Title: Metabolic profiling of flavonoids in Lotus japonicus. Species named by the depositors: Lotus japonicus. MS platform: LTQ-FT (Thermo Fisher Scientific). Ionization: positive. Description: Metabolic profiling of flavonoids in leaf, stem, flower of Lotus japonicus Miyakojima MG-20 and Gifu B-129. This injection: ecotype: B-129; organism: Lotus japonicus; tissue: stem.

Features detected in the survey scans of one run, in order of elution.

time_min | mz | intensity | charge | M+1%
0.26 | 309.9973 | 1.5e4 | - | -
0.39 | 376.0378 | 3.2e4 | - | -
0.46 | 309.9974 | 1.8e4 | - | -
0.46 | 540.9465 | 1.1e4 | - | -
0.46 | 405.2076 | 8.6e3 | - | -
0.53 | 376.0378 | 3.2e4 | - | -
0.53 | 235.1803 | 2.4e4 | 1 | 14
0.53 | 811.9182 | 1.5e4 | - | -
0.54 | 309.9974 | 1.9e4 | - | -
0.58 | 378.0349 | 3.5e4 | - | -
0.70 | 249.2058 | 2.2e4 | - | -
0.72 | 376.0378 | 3.3e4 | - | -
0.72 | 380.0320 | 1.2e4 | - | -
0.74 | 810.8927 | 9.2e3 | - | -
0.79 | 249.2057 | 2.2e4 | 1 | 20
0.83 | 309.9975 | 2.2e4 | - | -
0.83 | 1126.6850 | 1.1e4 | - | -
0.97 | 376.0378 | 3.2e4 | - | -
0.97 | 235.1803 | 2.5e4 | 1 | 19
0.97 | 249.2058 | 2.3e4 | - | -
0.99 | 309.9974 | 1.8e4 | - | -
1.06 | 304.6404 | 1.1e4 | - | -
1.11 | 810.3905 | 1.1e4 | - | -
1.22 | 309.9974 | 1.8e4 | 1 | 13
1.28 | 376.0378 | 3.1e4 | - | -
1.28 | 271.1878 | 2.5e4 | - | -
1.28 | 249.2058 | 2.1e4 | - | -
1.42 | 309.9974 | 1.7e4 | 1 | 12
1.44 | 308.0003 | 1.5e4 | - | -
1.46 | 249.2057 | 1.9e4 | - | -
1.50 | 308.0004 | 1.6e4 | - | -
1.55 | 376.0378 | 2.9e4 | - | -
1.62 | 309.9974 | 1.6e4 | 1 | 16
1.64 | 249.2058 | 1.9e4 | - | -
1.68 | 271.1877 | 2.3e4 | 1 | 17
1.82 | 308.0004 | 1.5e4 | 1 | 17
1.90 | 249.2058 | 2.0e4 | 1 | 15
1.92 | 309.9974 | 1.4e4 | 1 | 18
1.99 | 376.0378 | 2.6e4 | - | -
2.10 | 308.0004 | 1.4e4 | - | -
2.10 | 380.0319 | 8.2e3 | - | -
2.36 | 308.0004 | 1.5e4 | 1 | 15
2.53 | 249.2058 | 1.8e4 | - | -
2.57 | 308.0004 | 1.2e4 | - | -
2.78 | 308.0004 | 1.4e4 | - | -
2.80 | 309.9974 | 1.3e4 | 1 | 16
3.01 | 235.1802 | 1.4e4 | - | -
3.03 | 308.0003 | 1.2e4 | - | -
3.11 | 249.2058 | 1.4e4 | - | -
3.19 | 308.0003 | 1.0e4 | - | -
3.31 | 378.0349 | 1.7e4 | - | -
3.31 | 271.1877 | 1.5e4 | - | -
3.36 | 308.0003 | 1.3e4 | - | -
3.38 | 309.9974 | 1.3e4 | - | -
3.48 | 376.0378 | 1.5e4 | - | -
3.50 | 308.0003 | 1.1e4 | - | -
3.62 | 249.2058 | 1.3e4 | - | -
3.68 | 235.1803 | 1.3e4 | - | -
3.76 | 308.0003 | 1.3e4 | - | -
3.76 | 309.9973 | 1.1e4 | - | -
3.98 | 249.2058 | 1.3e4 | 1 | 16
4.01 | 271.1877 | 1.3e4 | 1 | 13
4.07 | 235.1803 | 1.3e4 | 1 | 13
4.07 | 308.0004 | 1.2e4 | 1 | 14
4.13 | 309.9973 | 1.1e4 | - | -
4.19 | 235.1803 | 1.2e4 | - | -
4.21 | 376.0377 | 1.5e4 | - | -
4.33 | 376.0378 | 1.6e4 | - | -
4.39 | 249.2057 | 1.1e4 | - | -
4.52 | 271.1878 | 1.1e4 | 1 | 16
4.58 | 376.0379 | 1.3e4 | - | -
4.58 | 249.2057 | 1.1e4 | 1 | 15
4.60 | 309.9974 | 1.0e4 | - | -
4.77 | 570.3247 | 9.5e3 | - | -
4.78 | 369.9241 | 1.1e4 | - | -
4.82 | 280.9928 | 1.8e4 | - | -
4.83 | 235.1803 | 8.9e3 | - | -
4.83 | 271.1877 | 8.6e3 | - | -
4.85 | 483.9046 | 1.1e4 | - | -
4.86 | 257.9770 | 1.3e4 | - | -
4.88 | 613.8624 | 1.2e4 | - | -
4.90 | 280.9928 | 2.4e4 | - | -
4.90 | 296.9705 | 1.3e4 | - | -
4.90 | 271.1876 | 9.0e3 | - | -
4.94 | 818.9812 | 3.5e4 | - | -
4.94 | 812.9898 | 2.8e4 | 1 | 34
4.94 | 674.1301 | 1.7e4 | 1 | 29
4.94 | 672.1325 | 1.3e4 | 1 | 37
4.98 | 499.8822 | 2.6e4 | - | -
4.98 | 572.8357 | 1.4e4 | - | -
4.98 | 588.8134 | 1.2e4 | - | -
4.98 | 474.8333 | 1.1e4 | - | -
4.98 | 564.8610 | 9.4e3 | - | -
5.00 | 478.9862 | 1.9e4 | - | -
5.00 | 629.8399 | 1.9e4 | - | -
5.00 | 265.0153 | 1.4e4 | - | -
5.00 | 820.9783 | 1.2e4 | 1 | 41
5.00 | 458.8556 | 1.1e4 | - | -
5.00 | 702.7935 | 9.7e3 | 1 | 25
5.00 | 520.3953 | 9.2e3 | - | -
5.00 | 507.8709 | 8.5e3 | - | -
5.01 | 280.9929 | 2.9e4 | 1 | 18
5.01 | 257.9771 | 1.8e4 | - | -
5.01 | 819.9852 | 1.3e4 | - | -
5.01 | 296.9705 | 1.2e4 | - | -
5.02 | 255.9438 | 8.8e3 | - | -
5.04 | 333.1583 | 2.6e4 | - | -
5.07 | 241.9993 | 1.2e4 | - | -
5.12 | 265.0153 | 2.1e4 | 1 | 26
5.14 | 257.9769 | 1.2e4 | - | -
5.15 | 317.1808 | 1.0e4 | - | -
5.18 | 265.0153 | 1.6e4 | - | -
5.20 | 480.9836 | 2.4e4 | - | -
5.20 | 482.9812 | 1.3e4 | - | -
5.22 | 426.9284 | 9.2e3 | - | -
5.23 | 257.9770 | 1.9e4 | - | -
5.23 | 458.8557 | 1.4e4 | - | -
5.25 | 515.8598 | 1.6e4 | - | -
5.25 | 296.9705 | 1.5e4 | - | -
5.25 | 613.8625 | 1.1e4 | - | -
5.25 | 474.8330 | 1.0e4 | - | -
5.25 | 564.8611 | 9.9e3 | - | -
5.25 | 588.8133 | 9.4e3 | - | -
5.25 | 234.9610 | 8.8e3 | - | -
5.25 | 455.4164 | 8.7e3 | - | -
5.26 | 280.9930 | 2.6e4 | - | -
5.26 | 385.9019 | 1.4e4 | - | -
5.26 | 369.9244 | 1.2e4 | - | -
5.26 | 463.4054 | 9.4e3 | - | -
5.26 | 572.8359 | 8.4e3 | - | -
5.41 | 378.0351 | 9.4e3 | - | -
5.46 | 304.1502 | 2.8e4 | - | -
5.46 | 647.2362 | 1.1e4 | 1 | 41
5.48 | 287.1617 | 3.3e4 | 1 | 15
5.48 | 342.1062 | 1.7e4 | - | -
5.49 | 380.0620 | 1.3e4 | - | -
5.49 | 478.0388 | 1.2e4 | - | -
5.49 | 515.9946 | 1.2e4 | - | -
5.49 | 501.9791 | 1.0e4 | - | -
5.49 | 553.9505 | 9.6e3 | - | -
5.49 | 689.8830 | 8.1e3 | - | -
5.51 | 418.0179 | 2.1e4 | - | -
5.51 | 432.7459 | 8.5e3 | - | -
5.53 | 516.7071 | 9.8e3 | - | -
5.54 | 464.7358 | 1.6e4 | - | -
5.54 | 632.6583 | 8.5e3 | - | -
5.56 | 380.7745 | 1.7e4 | - | -
5.56 | 716.6199 | 1.0e4 | - | -
5.56 | 800.5813 | 8.9e3 | - | -
5.58 | 548.6971 | 9.5e3 | - | -
5.60 | 706.5912 | 8.7e3 | - | -
5.61 | 782.5215 | 8.4e3 | - | -
5.61 | 698.5599 | 8.2e3 | - | -
5.67 | 682.5650 | 2.3e4 | - | -
5.67 | 438.7123 | 2.1e4 | - | -
5.67 | 766.5262 | 2.0e4 | - | -
5.67 | 598.6037 | 2.0e4 | - | -
5.67 | 684.5623 | 1.9e4 | - | -
5.67 | 514.6423 | 1.8e4 | - | -
5.67 | 512.6448 | 1.6e4 | - | -
5.67 | 596.6061 | 1.5e4 | - | -
5.67 | 756.4975 | 1.5e4 | - | -
5.67 | 600.6012 | 1.5e4 | - | -
5.67 | 588.5749 | 1.2e4 | - | -
5.67 | 758.4950 | 1.2e4 | - | -
5.67 | 680.5673 | 1.2e4 | - | -
5.67 | 840.4586 | 1.2e4 | - | -
5.67 | 354.7510 | 1.2e4 | - | -
5.67 | 842.4561 | 1.1e4 | - | -
5.67 | 516.6399 | 1.0e4 | - | -
5.67 | 674.5333 | 9.3e3 | - | -
5.67 | 926.4179 | 8.4e3 | - | -
5.68 | 608.6325 | 3.0e4 | - | -
5.68 | 524.6712 | 2.9e4 | - | -
5.68 | 522.6736 | 2.7e4 | - | -
5.68 | 692.5938 | 2.7e4 | - | -
5.68 | 364.7797 | 2.5e4 | - | -
5.68 | 606.6349 | 2.2e4 | - | -
5.68 | 690.5963 | 2.0e4 | - | -
5.68 | 440.7099 | 1.9e4 | - | -
5.68 | 774.5574 | 1.9e4 | - | -
5.68 | 280.8184 | 1.8e4 | - | -
5.68 | 768.5241 | 1.6e4 | - | -
5.68 | 850.4875 | 1.5e4 | - | -
5.68 | 526.6687 | 1.4e4 | - | -
5.68 | 852.4847 | 1.3e4 | - | -
5.68 | 610.6303 | 1.3e4 | - | -
5.68 | 694.5912 | 1.1e4 | - | -
5.68 | 934.4482 | 1.1e4 | - | -
5.68 | 366.7775 | 1.1e4 | - | -
5.68 | 764.5287 | 9.8e3 | - | -
5.68 | 936.4463 | 9.4e3 | - | -
5.68 | 848.4894 | 8.3e3 | - | -
5.70 | 616.6636 | 3.4e4 | - | -
5.70 | 700.6250 | 2.9e4 | - | -
5.70 | 776.5549 | 2.6e4 | - | -
5.70 | 702.6226 | 2.6e4 | - | -
5.70 | 784.5860 | 2.4e4 | - | -
5.70 | 618.6614 | 2.3e4 | - | -
5.70 | 786.5836 | 2.2e4 | - | -
